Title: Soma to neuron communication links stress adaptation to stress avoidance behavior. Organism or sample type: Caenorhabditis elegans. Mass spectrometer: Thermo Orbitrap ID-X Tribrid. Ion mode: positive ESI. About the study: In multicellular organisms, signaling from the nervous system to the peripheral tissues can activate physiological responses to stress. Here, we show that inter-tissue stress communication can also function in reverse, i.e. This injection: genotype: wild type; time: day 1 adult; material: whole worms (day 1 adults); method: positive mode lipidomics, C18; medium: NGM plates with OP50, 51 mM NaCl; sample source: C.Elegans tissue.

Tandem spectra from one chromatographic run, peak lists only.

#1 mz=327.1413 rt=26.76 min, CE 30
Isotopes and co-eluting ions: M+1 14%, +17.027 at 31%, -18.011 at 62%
strong (>30%): 63.0075 121.0627 123.0421 147.8976

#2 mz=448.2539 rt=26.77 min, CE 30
strong (>30%): 64.9824 88.1118 156.0377
medium (5-30%): 123.0815

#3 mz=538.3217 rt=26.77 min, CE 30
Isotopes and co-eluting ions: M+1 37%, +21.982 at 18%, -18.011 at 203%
strong (>30%): 57.6805 61.3710 70.2866 98.9437 137.4942 138.8622 155.2827

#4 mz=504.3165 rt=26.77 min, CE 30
strong (>30%): 55.0032 59.0603 88.1118 97.0646 126.0337 128.1539 288.6851 477.1173

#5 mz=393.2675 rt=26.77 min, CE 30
strong (>30%): 56.6569 59.0603 59.8487 118.9020 127.2964 141.5265

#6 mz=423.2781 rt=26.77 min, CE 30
strong (>30%): 59.0604 76.5410 145.8032 162.0017 240.0405

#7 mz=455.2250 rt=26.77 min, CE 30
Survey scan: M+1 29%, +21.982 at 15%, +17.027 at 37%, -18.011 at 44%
strong (>30%): 59.0605 61.1346 83.5263 92.3896 106.9810 159.4513 181.4337 313.6152 379.5747

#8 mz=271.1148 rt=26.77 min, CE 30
strong (>30%): 68.7968 100.2496 197.6632 215.4811

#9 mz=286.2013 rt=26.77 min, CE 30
strong (>30%): 73.4331 85.3688 178.5977 178.7897 195.9887

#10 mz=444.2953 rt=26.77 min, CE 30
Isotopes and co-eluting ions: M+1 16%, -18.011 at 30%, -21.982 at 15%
strong (>30%): 66.0441 88.1121 109.9612

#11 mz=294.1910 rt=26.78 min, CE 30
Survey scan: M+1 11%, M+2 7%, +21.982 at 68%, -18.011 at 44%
strong (>30%): 67.9104 92.5023 122.7468 123.3333 167.8070 251.7312 261.6989

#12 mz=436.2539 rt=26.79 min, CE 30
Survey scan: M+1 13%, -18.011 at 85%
strong (>30%): 75.0313 76.9994 97.0648 99.0441

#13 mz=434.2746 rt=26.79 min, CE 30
strong (>30%): 59.0481 59.0604 88.1117 123.0800 241.0894

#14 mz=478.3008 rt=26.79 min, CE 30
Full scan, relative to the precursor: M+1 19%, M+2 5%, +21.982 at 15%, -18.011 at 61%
strong (>30%): 59.0604 97.0648 99.0431 410.9217

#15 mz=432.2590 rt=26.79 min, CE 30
strong (>30%): 53.6439 54.5122 88.1121 353.4344
medium (5-30%): 136.6109 151.3799

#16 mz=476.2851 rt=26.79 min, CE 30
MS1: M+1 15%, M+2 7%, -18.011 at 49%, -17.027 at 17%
strong (>30%): 52.4312 58.0292 77.9664 108.6170 159.2985

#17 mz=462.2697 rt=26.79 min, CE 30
strong (>30%): 88.1118 97.0643 160.8841 176.8452 381.9727

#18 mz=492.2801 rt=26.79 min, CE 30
strong (>30%): 59.0603 75.3052 77.2570 88.1117 99.0442

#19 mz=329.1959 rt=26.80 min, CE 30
strong (>30%): 57.0476 82.0015 162.9210 173.0118 255.1207 291.7187

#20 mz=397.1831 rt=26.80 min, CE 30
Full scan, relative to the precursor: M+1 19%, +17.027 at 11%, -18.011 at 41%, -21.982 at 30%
strong (>30%): 103.0695 117.7573 127.6805 130.9877 139.5657 145.8033 156.3215 213.5532 357.5428

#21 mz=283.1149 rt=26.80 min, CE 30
strong (>30%): 50.3969 53.6937 73.3365 87.4843 104.9922 114.8066 213.3479 224.0997 239.2408

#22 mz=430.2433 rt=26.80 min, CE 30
strong (>30%): 54.6358 88.1121 122.5133 162.7623 175.1773

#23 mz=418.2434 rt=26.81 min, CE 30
strong (>30%): 59.0601 74.0960 88.1119 97.0648 97.1015 99.0441 102.1262 111.0799 128.0257 316.3389 339.7935

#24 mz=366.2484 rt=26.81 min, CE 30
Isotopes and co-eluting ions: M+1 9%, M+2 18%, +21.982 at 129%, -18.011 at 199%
strong (>30%): 71.6160 73.5402 99.6092 109.3242 120.9017 123.0411 163.6004 194.1448

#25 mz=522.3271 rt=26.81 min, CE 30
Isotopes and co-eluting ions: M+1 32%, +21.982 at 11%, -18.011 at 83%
strong (>30%): 65.5685 67.4091 69.7793 90.8237 97.0652 153.8897 159.3622 232.8614 272.5437 459.5739

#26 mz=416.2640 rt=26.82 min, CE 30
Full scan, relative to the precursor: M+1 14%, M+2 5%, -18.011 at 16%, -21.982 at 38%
strong (>30%): 53.1136 64.1497 64.5498 78.9557 88.1120

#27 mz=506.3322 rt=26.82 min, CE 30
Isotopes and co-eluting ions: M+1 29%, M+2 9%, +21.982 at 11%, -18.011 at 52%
strong (>30%): 75.9738 88.1119 91.8829 99.0446 115.0908 123.0806

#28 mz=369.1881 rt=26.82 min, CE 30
strong (>30%): 134.9211 196.8857 209.0779 229.2523

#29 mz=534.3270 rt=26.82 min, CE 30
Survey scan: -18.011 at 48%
strong (>30%): 64.5795 65.5015 94.6710 138.6183 214.6102

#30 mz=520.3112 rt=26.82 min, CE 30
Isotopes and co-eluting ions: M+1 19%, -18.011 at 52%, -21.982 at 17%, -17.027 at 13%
strong (>30%): 113.0602 352.2913 380.7742 475.2309

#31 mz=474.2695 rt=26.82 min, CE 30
strong (>30%): 59.0603 88.1121 144.0359 171.0664 462.9138

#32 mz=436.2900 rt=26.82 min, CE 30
strong (>30%): 64.9897 79.9193 99.0441 102.5469

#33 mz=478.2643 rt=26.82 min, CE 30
strong (>30%): 59.0605 75.1055 88.1122 97.0649 101.0594 137.0963 222.9641 347.2011

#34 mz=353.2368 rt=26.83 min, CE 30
strong (>30%): 70.9432 72.9176 103.0647 123.0798 203.2046

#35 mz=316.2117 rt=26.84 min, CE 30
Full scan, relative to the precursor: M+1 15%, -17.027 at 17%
strong (>30%): 72.0933 72.8920 111.0442 229.0258 289.1336 316.2161

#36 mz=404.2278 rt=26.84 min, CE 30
strong (>30%): 88.1123 97.0654 157.0874 206.8516 301.1002

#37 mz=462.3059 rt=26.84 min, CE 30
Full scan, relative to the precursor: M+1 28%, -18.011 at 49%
strong (>30%): 59.0604 88.1120 97.0647 102.1275 184.2224 329.7761

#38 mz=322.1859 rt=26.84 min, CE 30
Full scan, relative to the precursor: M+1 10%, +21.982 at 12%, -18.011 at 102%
strong (>30%): 76.0104 99.0438 207.4354 232.1548

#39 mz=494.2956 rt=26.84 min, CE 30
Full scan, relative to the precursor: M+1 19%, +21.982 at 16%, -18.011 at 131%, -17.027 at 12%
strong (>30%): 169.9280 262.2320 298.2098 308.2693 461.4862

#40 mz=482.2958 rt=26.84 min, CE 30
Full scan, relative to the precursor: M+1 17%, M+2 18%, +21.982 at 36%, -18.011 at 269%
strong (>30%): 53.5455 63.0279 63.5909 170.0045 421.4944

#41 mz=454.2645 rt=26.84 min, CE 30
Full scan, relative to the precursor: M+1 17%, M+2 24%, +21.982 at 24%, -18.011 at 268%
strong (>30%): 67.9026 73.4814 76.4218 99.3713 155.8564

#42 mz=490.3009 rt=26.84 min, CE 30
strong (>30%): 88.1119 104.1301 165.0741 296.0583

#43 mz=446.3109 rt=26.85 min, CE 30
strong (>30%): 88.1120
medium (5-30%): 114.9159 222.8407 276.3217 387.8775 442.8466

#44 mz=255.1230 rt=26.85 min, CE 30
strong (>30%): 72.8980 111.0442 123.0793 130.8821 139.1106

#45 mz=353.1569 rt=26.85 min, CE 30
strong (>30%): 57.0878 75.9192 89.5131 108.6333 227.1829

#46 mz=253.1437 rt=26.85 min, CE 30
strong (>30%): 69.3435 88.7845

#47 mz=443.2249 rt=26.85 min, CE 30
strong (>30%): 59.0603 121.1240 123.0417 241.2443

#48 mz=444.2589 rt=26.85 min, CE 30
strong (>30%): 63.7841 70.4802 70.7755 88.1121 311.2949 384.8546

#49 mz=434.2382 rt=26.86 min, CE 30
strong (>30%): 59.0604 88.1119 158.2419 215.1295

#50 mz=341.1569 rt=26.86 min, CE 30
strong (>30%): 53.0486 72.9294 79.0265 101.9258 204.2390 209.0770 341.1563

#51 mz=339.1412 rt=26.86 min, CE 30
strong (>30%): 112.9594 119.0340 204.8730 288.9319 339.1375

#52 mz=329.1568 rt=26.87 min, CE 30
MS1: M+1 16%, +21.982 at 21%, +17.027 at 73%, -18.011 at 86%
strong (>30%): 57.0526 88.9602 329.1555

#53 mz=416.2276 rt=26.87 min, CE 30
strong (>30%): 64.5363 88.1121

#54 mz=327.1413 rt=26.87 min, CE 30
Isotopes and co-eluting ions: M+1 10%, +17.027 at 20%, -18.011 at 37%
strong (>30%): 54.3470 82.5128 136.5084

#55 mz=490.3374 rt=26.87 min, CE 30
strong (>30%): 59.0603 88.1122 137.0581 143.0805 163.9632 164.9778

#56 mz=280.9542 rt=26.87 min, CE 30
strong (>30%): 104.9922
medium (5-30%): 72.3298 77.0671 85.8459 159.6891 259.6516

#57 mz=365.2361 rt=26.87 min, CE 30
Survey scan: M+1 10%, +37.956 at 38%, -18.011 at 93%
strong (>30%): 59.0603 92.7099 104.9923 166.4968 331.4632

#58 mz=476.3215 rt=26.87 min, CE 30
strong (>30%): 59.0607 88.1121 102.1278 123.0801 181.9954 368.1269 373.7811 375.2411 458.0862

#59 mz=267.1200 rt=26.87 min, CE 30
strong (>30%): 87.9807 109.1029 123.0808 169.0858 267.1204

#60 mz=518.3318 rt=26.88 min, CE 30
strong (>30%): 88.1118 102.1277 106.8598 177.0325 181.0841

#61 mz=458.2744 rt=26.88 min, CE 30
strong (>30%): 52.2203 108.4555 109.1475 155.6597 325.1980

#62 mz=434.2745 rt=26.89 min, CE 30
strong (>30%): 59.0603 74.0965 88.1118 307.3443 315.8196

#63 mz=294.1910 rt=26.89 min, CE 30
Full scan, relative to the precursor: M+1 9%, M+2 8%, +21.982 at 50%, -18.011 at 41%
strong (>30%): 65.6436 65.6969 65.7135 75.5151 79.0535 116.5336

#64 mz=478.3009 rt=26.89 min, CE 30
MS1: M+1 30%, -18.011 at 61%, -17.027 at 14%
strong (>30%): 59.0601 62.0731 88.1119 157.0854 169.0856

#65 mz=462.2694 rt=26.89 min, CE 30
strong (>30%): 88.1119 97.0644 101.0592
medium (5-30%): 59.0604 102.1279 123.0814

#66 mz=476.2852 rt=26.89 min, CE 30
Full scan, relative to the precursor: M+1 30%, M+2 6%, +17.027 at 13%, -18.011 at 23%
strong (>30%): 52.0142 56.4669 57.1241 96.1891 101.3138 136.6833 338.5872 362.3068

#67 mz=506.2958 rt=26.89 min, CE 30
strong (>30%): 88.1122 99.0440 111.0811 117.8399

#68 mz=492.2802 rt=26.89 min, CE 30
strong (>30%): 59.0604 99.6185 125.4299 136.2893 141.0756

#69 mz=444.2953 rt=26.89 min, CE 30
strong (>30%): 59.0606 74.4051 88.1123 91.6192 94.7573 103.4369 160.0213 163.4530 206.5262

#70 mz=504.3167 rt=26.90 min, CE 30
strong (>30%): 58.0771 88.1120 97.0647 213.8713 421.2644

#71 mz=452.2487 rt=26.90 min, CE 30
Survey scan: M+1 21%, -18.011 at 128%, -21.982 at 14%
strong (>30%): 62.9073 99.0437 162.8591 218.2576 395.1844

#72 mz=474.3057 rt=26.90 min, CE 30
strong (>30%): 54.9468 55.9754 59.0602 88.1120 120.9510 280.9993

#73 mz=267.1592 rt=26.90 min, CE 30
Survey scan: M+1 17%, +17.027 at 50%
strong (>30%): 169.0864

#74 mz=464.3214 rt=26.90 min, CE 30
strong (>30%): 88.1120 97.0647 98.9113 102.1281 123.0803 433.5314

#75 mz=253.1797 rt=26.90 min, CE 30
strong (>30%): 71.9887 119.6255

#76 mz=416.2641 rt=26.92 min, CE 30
strong (>30%): 80.4651 88.1116 96.6519 100.8249 107.6924 262.1265 370.7465

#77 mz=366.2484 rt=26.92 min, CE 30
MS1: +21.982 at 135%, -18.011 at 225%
strong (>30%): 59.9136 99.1253 169.8565 209.8659

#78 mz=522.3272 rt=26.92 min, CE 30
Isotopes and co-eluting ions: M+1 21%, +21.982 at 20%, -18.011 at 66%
strong (>30%): 55.5098 66.7461 88.1122 97.0643 123.0812 140.4526 260.6591

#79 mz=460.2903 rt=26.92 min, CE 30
strong (>30%): 55.0290 59.0604 88.1118 107.0861 354.9842 434.7817

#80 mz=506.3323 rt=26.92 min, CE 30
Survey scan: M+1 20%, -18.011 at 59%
strong (>30%): 59.0602 88.1116 89.9661 115.0756

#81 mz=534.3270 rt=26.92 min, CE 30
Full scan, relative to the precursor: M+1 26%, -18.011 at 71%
strong (>30%): 59.0602 101.0606 124.8360 247.0104 488.3807

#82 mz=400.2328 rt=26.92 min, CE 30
strong (>30%): 61.2400 70.5063 76.5810 83.3115 88.1118 89.3446 186.3225 200.9292 236.9629

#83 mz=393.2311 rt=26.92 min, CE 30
strong (>30%): 57.3122 58.6524 59.0603 59.2417 67.7607 69.4780 88.1122 199.5424 215.4998

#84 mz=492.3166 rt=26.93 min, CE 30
strong (>30%): 59.0602 88.1114 136.1538 320.6866 334.8710

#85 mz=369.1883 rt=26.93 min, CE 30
strong (>30%): 182.1697 335.2018 355.0546 356.1610

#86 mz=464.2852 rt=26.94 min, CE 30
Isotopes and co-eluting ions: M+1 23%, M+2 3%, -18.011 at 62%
strong (>30%): 51.0393 97.0646 131.9346 211.8953

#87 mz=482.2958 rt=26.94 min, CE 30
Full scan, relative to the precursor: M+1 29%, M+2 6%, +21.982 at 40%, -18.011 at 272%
strong (>30%): 99.0440 154.9583 216.8682 216.9035 279.8850 337.0051

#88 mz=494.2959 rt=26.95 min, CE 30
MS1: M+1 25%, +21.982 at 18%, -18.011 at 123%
strong (>30%): 59.0606 60.9837 99.0439 147.8200 306.1363

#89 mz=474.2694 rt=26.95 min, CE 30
strong (>30%): 80.5548 88.1121 90.5125 107.6085 139.0877

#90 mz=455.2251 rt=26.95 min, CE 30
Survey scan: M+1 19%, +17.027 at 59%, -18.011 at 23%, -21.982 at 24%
strong (>30%): 59.0603 132.0823 238.0356 252.0838 368.7055

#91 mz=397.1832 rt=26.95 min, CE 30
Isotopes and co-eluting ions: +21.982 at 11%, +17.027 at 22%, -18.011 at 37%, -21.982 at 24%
strong (>30%): 70.8877 83.0597 124.8946 267.1233 336.9097
